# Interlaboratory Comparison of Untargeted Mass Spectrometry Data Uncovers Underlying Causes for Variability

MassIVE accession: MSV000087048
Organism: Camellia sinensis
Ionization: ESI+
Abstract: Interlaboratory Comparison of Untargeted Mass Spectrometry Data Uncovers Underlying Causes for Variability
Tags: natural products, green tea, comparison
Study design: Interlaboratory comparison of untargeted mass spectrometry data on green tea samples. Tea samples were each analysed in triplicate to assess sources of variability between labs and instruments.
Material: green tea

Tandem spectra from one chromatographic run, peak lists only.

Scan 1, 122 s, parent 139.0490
m/z, relative abundance %
65.0382, 12
79.0173, 14
86.0065, 11
98.9610, 100
98.9844, 14
100.9557, 16
102.0136, 81
111.0437, 30
120.0455, 18
121.0275, 28

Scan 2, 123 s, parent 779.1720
m/z, relative abundance %
139.0404, 70
153.0199, 100
555.0948, 23
563.1161, 17
573.1054, 39
591.1099, 39
607.1441, 29
609.1219, 26
743.1224, 18
761.1347, 16

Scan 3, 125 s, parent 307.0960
m/z, relative abundance %
139.0395, 100
140.0428, 8
147.0444, 8
151.0383, 5
163.0403, 11
169.0497, 5
181.0513, 11
195.0672, 3
247.0586, 3
289.0683, 4

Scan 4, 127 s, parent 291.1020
m/z, relative abundance %
118.0839, 5
123.0449, 34
139.0396, 100
140.0433, 8
147.0449, 12
150.1109, 32
165.0550, 17
207.0653, 11
233.0429, 4
275.0546, 6

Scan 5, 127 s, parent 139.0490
m/z, relative abundance %
65.0380, 15
83.0495, 24
93.0345, 32
97.0304, 25
98.9607, 100
98.9845, 26
100.9562, 27
102.0131, 96
111.0434, 68
121.0285, 32

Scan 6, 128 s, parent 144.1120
m/z, relative abundance %
71.0490, 16
84.0449, 21
84.0813, 32
91.0543, 2
99.0442, 3
102.0137, 5
112.0764, 100
113.0784, 7
119.0500, 4

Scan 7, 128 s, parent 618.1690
m/z, relative abundance %
151.0402, 14
153.0185, 4
163.0397, 19
301.0711, 100
302.0746, 19
319.0818, 53
320.0841, 9
321.0612, 9
471.0925, 71
472.0948, 18

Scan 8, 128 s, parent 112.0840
m/z, relative abundance %
65.0388, 4
72.9371, 26
72.9431, 8
84.0451, 100
84.0828, 19
85.0463, 25
86.0490, 4
89.0409, 20
96.0408, 4
110.0656, 5

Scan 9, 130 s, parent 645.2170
m/z, relative abundance %
158.0818, 6
175.1085, 100
176.1110, 11
195.0882, 62
196.0915, 7
301.0708, 7
319.0810, 21
320.0841, 5
471.0912, 18
472.0948, 5

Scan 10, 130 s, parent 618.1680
m/z, relative abundance %
151.0413, 13
163.0394, 19
195.0856, 34
195.0960, 17
301.0707, 100
302.0730, 15
319.0817, 62
320.0863, 11
471.0919, 78
472.0983, 23

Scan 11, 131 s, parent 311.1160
m/z, relative abundance %
153.0175, 10
193.0324, 9
194.0799, 100
195.0838, 18
214.0560, 10
233.0307, 9
249.0059, 9
251.0188, 26
251.0321, 15
251.9916, 9

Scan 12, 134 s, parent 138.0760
m/z, relative abundance %
69.0456, 21
83.0610, 29
96.9590, 3
98.9610, 18
100.9570, 7
109.0399, 13
110.0721, 100
111.0557, 7
111.0728, 8
123.0445, 25

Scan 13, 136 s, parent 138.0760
m/z, relative abundance %
69.0447, 14
83.0606, 25
98.9612, 39
98.9847, 26
100.9565, 18
109.0413, 16
110.0709, 100
111.0463, 21
122.0343, 10
123.0423, 13

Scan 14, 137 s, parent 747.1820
m/z, relative abundance %
123.0446, 39
127.0393, 33
263.0557, 24
275.0552, 46
287.0561, 100
305.0657, 56
317.0651, 42
409.0907, 24
425.0866, 67
443.0973, 58

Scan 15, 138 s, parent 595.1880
m/z, relative abundance %
409.0910, 28
427.1014, 30
439.1017, 27
457.1131, 100
458.1160, 28
475.1229, 28
511.1236, 26
541.1330, 29
559.1440, 34
577.1539, 30

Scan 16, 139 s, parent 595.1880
m/z, relative abundance %
379.0797, 27
409.0920, 30
427.1036, 33
433.1093, 31
457.1121, 100
458.1146, 25
475.1221, 28
541.1343, 31
559.1443, 35
577.1553, 32

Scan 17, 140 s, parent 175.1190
m/z, relative abundance %
96.9655, 63
117.9355, 59
118.0869, 60
119.0833, 71
129.1033, 84
131.0500, 75
145.0272, 83
147.0432, 100
149.0586, 90
158.0840, 80

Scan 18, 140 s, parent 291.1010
m/z, relative abundance %
123.0445, 43
139.0395, 100
140.0431, 8
147.0445, 18
151.0396, 7
163.0391, 5
165.0548, 21
207.0660, 12
231.0670, 7
277.0700, 7

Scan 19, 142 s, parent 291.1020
m/z, relative abundance %
123.0449, 44
124.0483, 3
139.0399, 100
139.0744, 5
140.0432, 8
147.0447, 16
151.0398, 3
165.0553, 21
169.0502, 3
207.0657, 15

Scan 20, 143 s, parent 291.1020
m/z, relative abundance %
123.0449, 44
124.0479, 3
139.0399, 100
139.0742, 5
140.0430, 8
147.0449, 16
151.0395, 3
165.0554, 21
207.0656, 16
249.0757, 3

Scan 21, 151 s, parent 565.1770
m/z, relative abundance %
397.0918, 60
409.0921, 71
427.1021, 89
457.1119, 60
469.1132, 68
481.1128, 61
499.1237, 62
511.1238, 91
529.1343, 100
547.1448, 92

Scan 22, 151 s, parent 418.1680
m/z, relative abundance %
177.0548, 3
205.0502, 16
250.1075, 100
251.1103, 16
262.1075, 11
274.1073, 4
327.0859, 6
355.0798, 4
400.1399, 15
401.1435, 3

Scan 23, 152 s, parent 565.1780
m/z, relative abundance %
379.0811, 24
409.0920, 70
427.1024, 100
428.1062, 25
481.1128, 34
499.1234, 31
511.1232, 74
512.1262, 21
529.1339, 53
547.1443, 35

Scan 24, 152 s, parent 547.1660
m/z, relative abundance %
379.0825, 28
391.0765, 22
409.0923, 52
427.1024, 100
428.1048, 27
481.1145, 53
499.1246, 42
511.1234, 64
512.1254, 26
529.1335, 55

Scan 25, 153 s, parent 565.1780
m/z, relative abundance %
379.0808, 27
409.0920, 70
427.1023, 100
428.1061, 25
481.1121, 37
499.1241, 36
511.1236, 76
512.1274, 23
529.1335, 55
547.1450, 36

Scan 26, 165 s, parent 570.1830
m/z, relative abundance %
139.0403, 11
153.0176, 7
167.0327, 6
205.0518, 9
250.1066, 100
251.1134, 9
262.1058, 56
263.1109, 6
400.1372, 16
409.1422, 14

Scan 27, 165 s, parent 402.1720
m/z, relative abundance %
205.0487, 14
250.1077, 100
251.1111, 14
262.1076, 15
317.9788, 13
333.0080, 6
342.9908, 9
361.0001, 35
362.0038, 6
384.1442, 22

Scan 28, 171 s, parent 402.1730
m/z, relative abundance %
123.0454, 19
205.0508, 16
250.1073, 100
251.1111, 19
262.1071, 70
263.1093, 11
274.1074, 19
311.0921, 19
384.1452, 58
385.1446, 14

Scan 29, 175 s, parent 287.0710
m/z, relative abundance %
123.0446, 42
125.0252, 9
139.0399, 100
147.0454, 12
153.0185, 74
165.0558, 19
206.9389, 20
206.9731, 8
207.0647, 13
208.9750, 8

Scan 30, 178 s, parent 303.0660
m/z, relative abundance %
123.0442, 74
139.0400, 53
151.0407, 21
153.0191, 46
164.9872, 15
191.0027, 21
208.9762, 100
221.9852, 17
265.9749, 21
273.0703, 18

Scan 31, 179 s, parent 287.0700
m/z, relative abundance %
121.0302, 27
123.0432, 11
139.0398, 100
153.0182, 32
158.0816, 14
163.0401, 23
196.1343, 21
205.0491, 9
206.9383, 7
242.1404, 11

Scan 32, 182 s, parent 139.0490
m/z, relative abundance %
79.0162, 13
98.9618, 79
98.9843, 38
100.9579, 34
102.0135, 100
111.0425, 25
112.0496, 14
115.0536, 15
121.0142, 13
121.0294, 21

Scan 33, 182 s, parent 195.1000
m/z, relative abundance %
72.9362, 7
107.0863, 32
113.9644, 36
133.1012, 33
135.1173, 46
138.0666, 78
161.0967, 34
177.1642, 9
179.1071, 100
180.1116, 13

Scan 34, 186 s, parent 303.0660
m/z, relative abundance %
123.0453, 27
139.0400, 100
153.0201, 60
219.0238, 20
229.0489, 26
241.0423, 24
249.0349, 20
257.0450, 30
263.0547, 23
287.0555, 29

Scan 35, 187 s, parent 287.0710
m/z, relative abundance %
123.0437, 22
139.0405, 100
151.0743, 32
163.0751, 14
165.0548, 22
165.0904, 56
195.0977, 28
205.0508, 17
231.0637, 28
259.0550, 16

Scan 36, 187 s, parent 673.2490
m/z, relative abundance %
139.0402, 19
163.0402, 6
175.1084, 77
176.1116, 5
179.0708, 100
180.0743, 10
191.0694, 9
329.1029, 18
499.1240, 32
500.1281, 12

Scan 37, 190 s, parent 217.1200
m/z, relative abundance %
83.0496, 10
89.0604, 4
101.0605, 8
111.0450, 55
127.0763, 5
155.0715, 100
156.0741, 8
173.0821, 66
174.0844, 7
199.0974, 7

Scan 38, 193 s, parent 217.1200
m/z, relative abundance %
111.0452, 14
134.9568, 5
136.9323, 5
155.0703, 25
158.0618, 5
173.0807, 22
174.0826, 5
175.0800, 4
177.0911, 100
189.0839, 4

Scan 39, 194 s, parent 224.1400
m/z, relative abundance %
79.0533, 6
93.0703, 35
97.9697, 12
121.0646, 32
126.0325, 7
141.9584, 8
163.0736, 42
165.0551, 100
166.0526, 5
182.9635, 8

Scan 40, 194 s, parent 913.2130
m/z, relative abundance %
123.0447, 100
124.0479, 8
139.0394, 29
151.0395, 20
167.0346, 24
273.0758, 33
274.0789, 6
301.0702, 6
457.1125, 19
458.1152, 5

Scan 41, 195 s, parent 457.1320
m/z, relative abundance %
123.0449, 100
124.0480, 9
139.0397, 67
140.0436, 6
151.0396, 16
167.0345, 53
168.0387, 4
273.0758, 15
274.0793, 2
291.0860, 3

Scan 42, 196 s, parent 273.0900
m/z, relative abundance %
107.0500, 8
123.0447, 100
124.0481, 9
139.0394, 26
147.0451, 15
153.0188, 19
158.0824, 9
175.1078, 9
191.0718, 7
195.9370, 7

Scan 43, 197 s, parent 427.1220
m/z, relative abundance %
107.0499, 100
108.0534, 7
139.0392, 87
140.0436, 7
149.0593, 7
153.0187, 30
167.0343, 6
247.0607, 6
257.0795, 11
275.0914, 21

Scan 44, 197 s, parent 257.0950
m/z, relative abundance %
107.0499, 19
136.9306, 13
163.0372, 2
216.9834, 3
219.0988, 100
220.1015, 9
231.0647, 5
255.0635, 4

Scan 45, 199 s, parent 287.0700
m/z, relative abundance %
123.0453, 13
139.0388, 100
147.0446, 11
153.0201, 17
163.0392, 27
205.0522, 23
206.9383, 10
231.0650, 34
253.0373, 12
271.0591, 11

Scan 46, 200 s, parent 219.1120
m/z, relative abundance %
119.0495, 54
119.0858, 36
134.9566, 26
135.0426, 51
136.9314, 100
163.0399, 82
174.0702, 28
177.0927, 59
178.1231, 52
189.0948, 64

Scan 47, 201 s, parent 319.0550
m/z, relative abundance %
137.0610, 65
139.0374, 35
151.0415, 39
173.0268, 35
192.0427, 33
193.0206, 38
217.0529, 78
263.0619, 100
279.0336, 39
280.0493, 66

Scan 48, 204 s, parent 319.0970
m/z, relative abundance %
123.0440, 10
147.0448, 15
165.0225, 2
165.0560, 15
167.0341, 100
168.0396, 8
179.0336, 3
197.0423, 4

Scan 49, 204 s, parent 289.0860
m/z, relative abundance %
111.0090, 8
139.0394, 100
140.0437, 9
147.0438, 6
151.0411, 5
163.0399, 21
165.0885, 6
179.0693, 12
205.0492, 21
247.0600, 6

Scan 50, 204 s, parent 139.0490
m/z, relative abundance %
53.0022, 8
86.0025, 8
97.9900, 7
98.9600, 100
98.9827, 53
100.9566, 46
102.0132, 65
111.0433, 10
115.0558, 8
121.0301, 19

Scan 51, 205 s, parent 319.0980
m/z, relative abundance %
123.0440, 11
131.0491, 10
139.0406, 8
147.0423, 17
153.0224, 6
165.0562, 30
167.0343, 100
168.0373, 14
177.0560, 8
279.0663, 7

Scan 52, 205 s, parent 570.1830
m/z, relative abundance %
177.0524, 3
205.0502, 13
238.1079, 4
250.1070, 100
251.1114, 13
262.1069, 70
263.1109, 11
355.0829, 3
400.1391, 17
401.1414, 4

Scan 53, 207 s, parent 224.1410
m/z, relative abundance %
79.0554, 6
93.0697, 31
97.9691, 15
101.9507, 15
119.0490, 4
121.0661, 28
141.9587, 6
165.0560, 100
166.0569, 8
167.0679, 4

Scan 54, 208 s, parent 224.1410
m/z, relative abundance %
60.0804, 3
79.0535, 6
93.0701, 30
97.9679, 12
101.9492, 8
121.0646, 23
138.9702, 3
141.9612, 10
165.0558, 100
166.0583, 8

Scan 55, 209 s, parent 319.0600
m/z, relative abundance %
93.0695, 36
131.0522, 29
139.0394, 50
163.0721, 39
177.0556, 100
178.0605, 34
225.1089, 28
233.0129, 54
289.0674, 32
291.0626, 27

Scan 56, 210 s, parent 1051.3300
m/z, relative abundance %
145.0502, 9
147.0450, 38
279.0865, 9
291.0862, 8
303.0504, 45
304.0529, 7
309.0972, 100
310.1003, 17
441.1397, 17
455.1555, 6

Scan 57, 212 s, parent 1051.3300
m/z, relative abundance %
145.0499, 9
147.0451, 37
279.0852, 6
291.0848, 9
303.0496, 38
304.0519, 6
309.0981, 100
310.1003, 13
441.1405, 16
455.1526, 7

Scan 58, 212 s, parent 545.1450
m/z, relative abundance %
147.0444, 100
148.0435, 14
153.0194, 19
272.0901, 18
319.0847, 22
347.0625, 15
349.2371, 15
364.0953, 17
443.2198, 15
491.1098, 28

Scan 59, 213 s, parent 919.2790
m/z, relative abundance %
85.0287, 8
129.0553, 7
145.0504, 17
147.0447, 44
163.0603, 10
291.0875, 22
303.0500, 43
309.0968, 100
310.0995, 15
455.1551, 8

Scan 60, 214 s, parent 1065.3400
m/z, relative abundance %
145.0500, 8
147.0444, 32
148.0482, 4
287.0548, 34
291.0880, 8
293.1018, 5
309.0977, 100
310.1007, 12
455.1549, 6
471.1486, 7

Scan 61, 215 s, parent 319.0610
m/z, relative abundance %
123.0434, 14
137.0593, 6
147.0449, 13
153.0148, 6
165.0528, 23
167.0340, 100
168.0383, 7
189.0571, 6
197.0511, 9
266.0872, 19

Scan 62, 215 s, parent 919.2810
m/z, relative abundance %
85.0291, 11
127.0387, 7
145.0507, 20
147.0446, 54
163.0604, 9
291.0880, 17
303.0506, 46
309.0969, 100
310.0996, 19
455.1538, 9

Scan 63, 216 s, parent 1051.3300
m/z, relative abundance %
145.0507, 11
147.0450, 71
148.0482, 7
279.0861, 14
291.0871, 10
303.0500, 79
304.0548, 13
309.0978, 100
310.1013, 19
441.1394, 9

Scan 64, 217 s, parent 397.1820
m/z, relative abundance %
137.0600, 48
243.1024, 28
273.1123, 100
274.1139, 17
335.1262, 10
336.1334, 10
349.1437, 14
351.1236, 26
354.1469, 40
379.1547, 31

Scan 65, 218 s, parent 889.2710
m/z, relative abundance %
85.0287, 6
129.0557, 9
147.0449, 69
279.0852, 9
291.0873, 12
303.0506, 60
304.0531, 9
309.0974, 100
310.1009, 17
441.1390, 11

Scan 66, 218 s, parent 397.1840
m/z, relative abundance %
137.0588, 64
161.0602, 18
213.0936, 22
243.1009, 35
273.1124, 100
274.1147, 21
349.1449, 16
351.1237, 32
354.1443, 48
379.1558, 35

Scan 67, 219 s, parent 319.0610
m/z, relative abundance %
73.0292, 38
139.0437, 52
149.1082, 28
153.0199, 65
163.0735, 54
195.0965, 29
250.0784, 45
259.0805, 100
273.0674, 33
305.1591, 67

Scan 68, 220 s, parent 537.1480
m/z, relative abundance %
137.0608, 44
147.0448, 100
195.1021, 41
297.1120, 52
311.1279, 34
337.1420, 32
347.0662, 28
355.1551, 67
367.1548, 37
491.1085, 45

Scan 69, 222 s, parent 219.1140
m/z, relative abundance %
131.0873, 15
157.0659, 15
159.0812, 26
169.0662, 12
174.0683, 36
175.0759, 12
189.0912, 100
190.0954, 16
191.1057, 12
201.0924, 45

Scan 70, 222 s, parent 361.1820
m/z, relative abundance %
163.0760, 17
167.0696, 46
181.0861, 100
189.0910, 98
207.1013, 22
257.1189, 18
285.1116, 45
315.1227, 20
317.1394, 38
333.0628, 19

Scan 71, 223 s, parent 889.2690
m/z, relative abundance %
129.0548, 7
147.0448, 100
148.0460, 11
279.0855, 13
291.0864, 11
293.0996, 9
303.0494, 95
304.0521, 16
309.0964, 70
310.1012, 14

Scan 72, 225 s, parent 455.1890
m/z, relative abundance %
121.1019, 8
139.0392, 100
140.0410, 6
151.0408, 12
153.0192, 46
163.0400, 13
205.0518, 6
231.1031, 13
289.0712, 90
290.0745, 17

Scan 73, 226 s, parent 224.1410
m/z, relative abundance %
79.0555, 13
93.0703, 34
97.9685, 9
101.9514, 10
119.0504, 7
121.0664, 24
122.0696, 5
141.9593, 7
165.0554, 100
166.0570, 12

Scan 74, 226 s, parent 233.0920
m/z, relative abundance %
71.0483, 14
134.8930, 13
138.0626, 12
152.9037, 65
175.9218, 95
177.0531, 20
193.9297, 100
195.0841, 48
195.9279, 18
220.1227, 12

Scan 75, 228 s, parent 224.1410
m/z, relative abundance %
79.0554, 7
93.0700, 31
94.0729, 3
97.9691, 15
101.9503, 15
119.0501, 5
121.0651, 25
141.9570, 5
165.0552, 100
166.0597, 13

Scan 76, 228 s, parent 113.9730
m/z, relative abundance %
58.0624, 100
59.0734, 13
65.0411, 11
77.0379, 77
89.0374, 21
91.0037, 13
92.9647, 13
95.0463, 15
97.0395, 22
107.9402, 17

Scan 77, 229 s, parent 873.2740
m/z, relative abundance %
85.0268, 8
147.0449, 69
148.0482, 8
279.0864, 10
287.0551, 56
288.0594, 9
291.0893, 12
309.0971, 100
310.0998, 11
441.1385, 9

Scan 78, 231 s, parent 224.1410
m/z, relative abundance %
79.0544, 8
93.0702, 30
97.9693, 14
101.9507, 13
119.0492, 5
121.0662, 26
138.9715, 4
141.9592, 6
165.0554, 100
166.0594, 10

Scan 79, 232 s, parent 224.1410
m/z, relative abundance %
79.0540, 11
93.0700, 31
97.9692, 11
101.9503, 14
119.0496, 7
121.0652, 32
141.9590, 6
163.0737, 5
165.0553, 100
166.0588, 7

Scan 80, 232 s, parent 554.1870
m/z, relative abundance %
139.0359, 3
177.0572, 4
205.0512, 12
250.1082, 100
251.1111, 21
262.1063, 55
263.1106, 12
311.0907, 4
339.0860, 4
384.1443, 23

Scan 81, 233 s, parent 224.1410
m/z, relative abundance %
79.0544, 6
91.0565, 4
93.0707, 29
97.9706, 16
101.9501, 18
121.0656, 30
141.9592, 6
163.0715, 31
165.0553, 100
166.0589, 10

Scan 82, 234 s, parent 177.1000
m/z, relative abundance %
69.0464, 30
93.9740, 15
96.0580, 33
98.9629, 100
119.0491, 15
119.0874, 29
133.1035, 27
137.9655, 20
147.0457, 16
149.0234, 22

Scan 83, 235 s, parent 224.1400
m/z, relative abundance %
58.0652, 5
79.0546, 7
93.0694, 34
97.9704, 12
101.9519, 14
121.0656, 29
141.9584, 5
163.0736, 7
165.0555, 100
166.0596, 8

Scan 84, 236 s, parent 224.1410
m/z, relative abundance %
60.0818, 6
79.0546, 9
93.0706, 36
97.9703, 11
101.9508, 12
119.0473, 4
121.0647, 26
141.9604, 8
165.0552, 100
166.0592, 11

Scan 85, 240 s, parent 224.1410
m/z, relative abundance %
79.0542, 7
93.0702, 30
97.9694, 11
101.9508, 16
119.0495, 4
121.0657, 33
141.9338, 4
141.9591, 8
142.9762, 4
165.0552, 100

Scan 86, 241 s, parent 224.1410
m/z, relative abundance %
58.0660, 7
79.0546, 9
93.0709, 39
97.9689, 13
101.9501, 18
121.0652, 32
122.0688, 5
164.9276, 5
165.0552, 100
166.0585, 11

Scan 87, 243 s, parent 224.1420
m/z, relative abundance %
79.0536, 10
93.0706, 32
97.9697, 10
101.9512, 19
119.0497, 4
121.0654, 27
137.9649, 4
165.0554, 100
166.0569, 16
182.9631, 5

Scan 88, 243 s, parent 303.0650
m/z, relative abundance %
81.0695, 11
134.9877, 13
139.0395, 100
157.0766, 17
181.0471, 13
183.0109, 14
225.0210, 12
257.0429, 13
264.0560, 11
273.1140, 11

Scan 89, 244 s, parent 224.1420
m/z, relative abundance %
58.0652, 3
79.0550, 5
93.0708, 30
97.9693, 10
101.9503, 13
119.0492, 4
121.0650, 33
141.9601, 6
165.0554, 100
166.0603, 10

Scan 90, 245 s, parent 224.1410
m/z, relative abundance %
79.0562, 10
93.0701, 32
97.9695, 6
101.9509, 15
119.0499, 4
121.0657, 29
141.9601, 3
142.9789, 4
165.0558, 100
166.0590, 14

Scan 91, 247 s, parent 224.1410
m/z, relative abundance %
79.0557, 12
93.0708, 35
97.9705, 16
101.9506, 12
119.0488, 5
121.0653, 32
137.9656, 4
141.9589, 5
165.0557, 100
166.0591, 13

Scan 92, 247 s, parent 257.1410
m/z, relative abundance %
131.0160, 11
136.9316, 75
175.0078, 100
176.0155, 12
216.9776, 13
228.0890, 15
229.0978, 24
229.1313, 60
230.1175, 14
233.1180, 24

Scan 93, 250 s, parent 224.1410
m/z, relative abundance %
79.0540, 9
93.0704, 34
97.9703, 12
101.9505, 18
119.0482, 5
121.0651, 26
137.9626, 4
141.9618, 10
165.0555, 100
166.0578, 7

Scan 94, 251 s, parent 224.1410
m/z, relative abundance %
58.0672, 4
79.0557, 7
93.0704, 34
97.9681, 9
101.9494, 18
119.0486, 4
121.0647, 28
141.9591, 6
165.0552, 100
166.0592, 14

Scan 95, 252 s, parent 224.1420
m/z, relative abundance %
58.0665, 5
60.0819, 5
79.0542, 8
93.0703, 30
97.9696, 14
101.9510, 19
121.0662, 25
141.9607, 6
165.0550, 100
166.0572, 9

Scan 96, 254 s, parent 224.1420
m/z, relative abundance %
79.0545, 8
93.0705, 28
97.9695, 13
101.9507, 21
119.0490, 6
121.0654, 26
125.0973, 5
141.9589, 7
165.0560, 100
166.0591, 10

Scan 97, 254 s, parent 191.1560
m/z, relative abundance %
71.9532, 7
109.0612, 3
109.1031, 3
110.0708, 8
110.9555, 3
112.9753, 4
135.0443, 17
135.0808, 4
138.0665, 100
173.1309, 8

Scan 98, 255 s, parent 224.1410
m/z, relative abundance %
79.0540, 10
93.0703, 34
97.9684, 11
101.9509, 25
119.0502, 6
121.0652, 28
141.9582, 8
165.0548, 100
166.0569, 10
167.0652, 4

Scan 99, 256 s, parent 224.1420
m/z, relative abundance %
79.0562, 8
93.0705, 31
94.0750, 5
97.9693, 9
101.9508, 15
119.0502, 4
121.0649, 27
141.9594, 7
165.0555, 100
166.0618, 11

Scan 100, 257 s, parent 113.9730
m/z, relative abundance %
58.0654, 100
59.0735, 97
71.0305, 50
72.9361, 64
74.0970, 35
77.0371, 53
81.9957, 47
89.0433, 35
91.0036, 35
98.0136, 37

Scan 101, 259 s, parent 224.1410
m/z, relative abundance %
60.0823, 4
79.0545, 8
93.0709, 30
97.9682, 10
101.9510, 25
119.0500, 4
121.0656, 27
141.9582, 7
165.0551, 100
166.0586, 11

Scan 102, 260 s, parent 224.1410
m/z, relative abundance %
79.0555, 6
93.0705, 28
97.9682, 9
101.9498, 14
121.0651, 26
141.9582, 9
142.9760, 5
165.0555, 100
166.0614, 11
167.0716, 9

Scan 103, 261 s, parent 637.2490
m/z, relative abundance %
139.0377, 100
301.0702, 46
313.1385, 63
466.1198, 36
469.1870, 57
592.1580, 36
598.2849, 39
606.1340, 58
622.1826, 36
623.1599, 48

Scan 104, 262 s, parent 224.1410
m/z, relative abundance %
79.0560, 6
93.0704, 26
97.9687, 9
101.9502, 21
119.0466, 5
121.0660, 31
137.9656, 5
141.9601, 8
165.0553, 100
166.0583, 9

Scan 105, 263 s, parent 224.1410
m/z, relative abundance %
79.0550, 9
93.0705, 37
94.0725, 3
97.9698, 13
101.9501, 21
119.0489, 5
121.0655, 37
141.9606, 10
165.0554, 100
166.0589, 6

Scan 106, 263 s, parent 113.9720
m/z, relative abundance %
58.0632, 32
59.0697, 30
59.0774, 37
72.9366, 32
75.0237, 23
77.0378, 100
87.0201, 13
90.0327, 14
103.8819, 14
107.9239, 19

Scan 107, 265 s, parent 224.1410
m/z, relative abundance %
58.0655, 4
79.0551, 8
91.0539, 5
93.0704, 34
97.9694, 9
101.9497, 18
121.0651, 25
141.9585, 5
165.0556, 100
166.0597, 14

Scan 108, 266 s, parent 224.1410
m/z, relative abundance %
79.0556, 5
93.0702, 34
94.0739, 4
97.9700, 10
101.9513, 19
119.0506, 4
121.0652, 27
141.9576, 5
165.0548, 100
166.0576, 10

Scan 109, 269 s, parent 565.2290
m/z, relative abundance %
133.0288, 19
167.0707, 100
181.0500, 26
184.0739, 29
191.0710, 91
315.1220, 32
329.1051, 71
381.1463, 18
385.1275, 20
535.1936, 39

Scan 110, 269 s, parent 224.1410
m/z, relative abundance %
60.0833, 2
79.0539, 5
93.0703, 33
97.9684, 4
101.9494, 14
121.0661, 19
165.0552, 100
166.0578, 8
167.0704, 4

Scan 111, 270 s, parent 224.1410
m/z, relative abundance %
79.0562, 8
91.0528, 5
93.0702, 31
97.9656, 5
101.9508, 20
119.0504, 5
121.0657, 34
141.9580, 5
165.0559, 100
166.0565, 10

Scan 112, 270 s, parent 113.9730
m/z, relative abundance %
59.0717, 39
74.0962, 23
77.0388, 100
77.0455, 19
85.0290, 15
89.0376, 12
91.0578, 28
97.0888, 16
98.9638, 18
105.0585, 21

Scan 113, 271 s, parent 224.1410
m/z, relative abundance %
60.0813, 5
79.0543, 8
93.0700, 40
97.9687, 7
101.9514, 23
119.0508, 5
121.0666, 31
165.0551, 100
166.0604, 12
167.0659, 4

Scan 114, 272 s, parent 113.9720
m/z, relative abundance %
51.0206, 56
58.0680, 33
59.0701, 16
66.0409, 10
72.9404, 18
73.0873, 10
74.9406, 42
77.0400, 100
81.9958, 29
85.0424, 24

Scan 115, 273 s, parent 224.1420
m/z, relative abundance %
58.0652, 4
58.0782, 5
79.0565, 8
93.0707, 32
97.9692, 7
101.9501, 17
121.0655, 27
142.9769, 5
165.0546, 100
166.0585, 12

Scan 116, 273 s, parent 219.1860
m/z, relative abundance %
119.0496, 10
121.1039, 5
131.0828, 5
133.1023, 4
136.9314, 10
163.0391, 6
178.1236, 8
189.0908, 7
203.1430, 100
204.1483, 15

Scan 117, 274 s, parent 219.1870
m/z, relative abundance %
119.0510, 9
136.9324, 9
161.1321, 4
175.1476, 5
178.1239, 6
203.1431, 100
204.1473, 16

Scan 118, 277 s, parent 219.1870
m/z, relative abundance %
118.9198, 14
119.0489, 38
128.0603, 8
135.0462, 10
136.9321, 36
161.1436, 6
163.0383, 31
178.1230, 58
203.1436, 100
204.1434, 11
